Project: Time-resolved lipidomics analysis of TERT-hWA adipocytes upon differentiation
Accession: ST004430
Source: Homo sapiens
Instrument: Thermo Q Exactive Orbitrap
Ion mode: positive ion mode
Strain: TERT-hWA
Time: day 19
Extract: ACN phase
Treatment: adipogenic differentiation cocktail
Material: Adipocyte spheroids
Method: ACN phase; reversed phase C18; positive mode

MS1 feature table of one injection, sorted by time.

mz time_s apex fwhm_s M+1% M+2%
353.1575 1059 4.9e4 163 - -
338.2322 1059 4.6e4 43 - -
538.8006 1059 4.6e4 91 - -
344.0351 1059 4.4e4 30 - -
604.7910 1062 4.0e4 22 - -
316.1754 1064 5.3e4 240 - -
536.8035 1064 4.2e4 67 - -
320.2436 1067 4.8e4 219 - -
310.2009 1067 4.5e4 83 - -
888.7677 1070 4.5e4 24 - -
330.2643 1070 3.9e4 24 - -
470.8127 1070 3.8e4 27 - -
606.7880 1070 3.7e4 16 - -
357.2040 1070 3.5e4 19 - -
279.1210 1072 4.8e4 80 - -
563.8226 1072 4.5e4 24 - -
1128.3182 1075 1.3e5 11 112 106
315.1498 1075 3.5e4 27 - -
431.2385 1078 4.7e4 102 - -
350.2178 1078 4.3e4 61 - -
563.3707 1078 4.0e4 56 - -
328.3214 1078 3.8e4 16 - -
375.2144 1080 5.0e4 27 - -
309.2839 1080 4.8e4 117 - -
273.1390 1083 5.0e4 16 - -
625.8499 1083 4.9e4 83 - -
420.2601 1083 4.2e4 32 - -
319.2847 1086 4.4e4 50 - -
672.5266 1086 4.0e4 27 - -
504.8606 1088 5.0e4 16 - -
703.8677 1094 4.0e4 16 - -
310.9133 1096 6.4e4 814 - -
480.1586 1096 5.0e4 144 - -
489.8770 1096 4.1e4 50 - -
318.1188 1099 3.4e4 21 - -
839.6537 1102 1.7e5 16 55 -
300.2537 1102 3.8e4 11 - -
305.2523 1104 5.3e4 128 - -
311.2206 1104 4.8e4 83 - -
341.2671 1104 3.8e4 32 - -
439.8725 1107 4.0e4 19 - -
399.2002 1110 4.8e4 74 - -
389.3465 1110 4.5e4 122 - -
604.7907 1110 4.4e4 56 - -
438.3493 1112 4.5e4 16 - -
318.2279 1112 4.5e4 59 - -
845.8007 1115 4.9e4 130 - -
421.8891 1115 4.8e4 98 - -
402.3584 1115 4.7e4 93 - -
771.6484 1118 1.7e5 19 60 -
888.7655 1118 4.3e4 16 - -
326.2543 1118 4.0e4 27 - -
697.8504 1120 5.0e4 37 - -
538.1648 1120 4.8e4 187 - -
295.9428 1123 4.6e4 309 - -
432.9190 1123 4.6e4 104 - -
954.7568 1123 4.2e4 58 - -
274.1715 1126 6.8e4 466 - -
399.1786 1126 6.7e4 872 - -
855.8300 1126 4.7e4 16 - -
364.9313 1126 4.4e4 29 - -
321.2057 1126 4.2e4 50 - -
283.9732 1126 4.1e4 27 - -
273.1390 1126 4.0e4 35 - -
375.2144 1128 5.5e4 186 - -
353.1940 1128 5.1e4 77 - -
289.1415 1128 4.4e4 42 - -
462.1473 1131 6.8e4 174 - -
400.9035 1131 5.3e4 604 - -
352.2338 1131 5.2e4 93 - -
693.8368 1131 4.9e4 58 - -
276.2174 1131 4.0e4 37 - -
499.9056 1134 9.1e4 885 - -
429.3195 1134 6.0e4 200 - -
765.5787 1134 5.4e4 82 - -
346.0321 1134 4.9e4 56 - -
318.2278 1134 4.7e4 19 - -
563.8222 1134 4.3e4 37 - -
305.1722 1134 4.1e4 35 - -
426.8423 1134 4.0e4 24 - -
719.8550 1136 8.5e4 864 - -
964.7861 1136 8.2e4 794 - -
468.8907 1136 5.2e4 181 - -
803.5444 1136 5.0e4 27 - -
341.1945 1136 4.9e4 157 - -
300.2538 1139 4.0e4 43 - -
311.2206 1142 5.3e4 53 - -
536.8037 1142 4.7e4 69 - -
279.1210 1142 4.5e4 45 - -
283.1755 1144 5.1e4 35 - -
298.2459 1144 4.1e4 27 - -
337.1626 1147 5.0e4 136 - -
606.7877 1147 4.4e4 45 - -
290.8669 1147 4.1e4 19 - -
431.2382 1150 5.9e4 21 - -
326.2543 1150 4.8e4 27 - -
344.0352 1150 4.1e4 45 - -
1042.8036 1152 4.9e4 35 - -
295.1900 1152 4.0e4 16 - -
321.2404 1155 4.1e4 40 - -
838.8397 1157 1.5e5 845 - -
1032.7740 1157 6.1e4 474 - -
279.1803 1157 5.4e4 146 - -
625.8498 1157 5.2e4 56 - -
495.8346 1157 4.7e4 208 - -
350.2179 1157 4.5e4 16 - -
828.8109 1160 1.5e5 853 - -
300.1138 1160 4.7e4 130 - -
321.2054 1160 4.4e4 21 - -
867.6853 1163 1.4e5 16 58 -
304.2124 1163 4.9e4 184 - -
274.1887 1163 4.2e4 43 - -
709.8261 1165 8.1e4 874 - -
544.8924 1165 4.4e4 56 - -
330.2642 1168 4.8e4 66 - -
489.8768 1168 4.7e4 45 - -
384.3476 1168 4.4e4 40 - -
306.1915 1171 5.4e4 594 - -
439.8725 1173 4.8e4 53 - -
638.6571 1173 4.2e4 61 - -
818.7820 1176 8.5e4 866 - -
820.7789 1176 5.9e4 661 - -
381.3413 1176 4.5e4 88 - -
283.9733 1176 4.4e4 35 - -
392.2290 1176 4.1e4 53 - -
700.6282 1179 1.1e5 19 - -
310.2006 1179 5.6e4 125 - -
438.3493 1179 4.9e4 43 - -
285.1692 1179 4.4e4 61 - -
321.2056 1179 4.2e4 48 - -
815.6537 1181 1.7e5 16 54 -
705.5836 1181 1.5e5 21 61 -
903.7417 1181 1.3e5 13 64 -
898.7895 1181 1.3e5 19 57 -
409.2723 1181 5.8e4 537 - -
833.2429 1181 5.3e4 53 - -
338.2322 1181 5.3e4 72 - -
348.2024 1181 4.3e4 48 - -
601.4724 1184 4.7e4 114 - -
300.2538 1184 4.7e4 32 - -
872.7713 1187 1.1e5 37 80 -
295.1901 1187 3.9e4 24 - -
877.7269 1189 1.3e5 29 64 -
750.7948 1189 1.0e5 915 - -
385.2928 1189 5.3e4 27 - -
276.2173 1189 4.8e4 24 - -
768.7091 1192 1.4e5 16 51 -
773.6640 1192 1.1e5 19 60 -
974.8152 1192 6.7e4 779 - -
830.8087 1192 5.7e4 414 - -
357.2038 1195 4.2e4 21 - -
378.9009 1197 8.8e4 909 - -
399.2503 1197 5.9e4 235 - -
536.8035 1197 5.1e4 13 - -
421.8891 1197 5.0e4 53 - -
288.2255 1197 4.2e4 21 - -
446.8885 1200 9.1e4 880 - -
291.1934 1200 5.4e4 27 - -
263.0819 1200 5.2e4 85 - -
300.1138 1200 4.7e4 35 - -
341.2670 1200 4.2e4 88 - -
309.2837 1203 5.0e4 72 - -
265.1051 1203 4.9e4 143 - -
431.2380 1203 4.8e4 21 - -
420.2602 1203 4.7e4 104 - -
393.2882 1205 5.7e4 85 - -
429.3195 1205 5.3e4 136 - -
327.3820 1205 5.0e4 144 - -
558.8579 1208 1.5e5 906 - -
258.2068 1208 4.6e4 96 - -
659.5145 1208 4.2e4 40 - -
402.3584 1211 5.4e4 53 - -
273.1391 1211 4.9e4 35 - -
285.9649 1211 4.6e4 19 - -
399.2002 1211 4.6e4 40 - -
353.1940 1211 4.4e4 29 - -
538.1464 1211 4.3e4 50 - -
432.9191 1211 4.2e4 91 - -
463.1311 1213 4.2e4 13 - -
305.1723 1213 4.0e4 32 - -
833.2432 1213 4.0e4 32 - -
694.8332 1216 1.0e5 867 - -
538.1642 1216 5.1e4 61 - -
567.8928 1219 7.2e4 861 - -
457.3505 1219 5.3e4 43 - -
369.2978 1219 5.0e4 43 - -
845.8009 1219 4.9e4 48 - -
538.8006 1219 4.7e4 43 - -
298.2459 1219 4.5e4 48 - -
320.2436 1219 4.4e4 48 - -
328.2486 1221 5.2e4 37 - -
489.8769 1221 4.7e4 75 - -
615.5807 1221 4.6e4 27 - -
701.4092 1221 4.1e4 32 - -
330.2639 1221 4.1e4 19 - -
536.8037 1224 5.0e4 21 - -
379.2530 1227 4.8e4 11 - -
285.1689 1227 4.3e4 24 - -
606.7879 1227 4.1e4 27 - -
555.1775 1229 6.4e4 48 - -
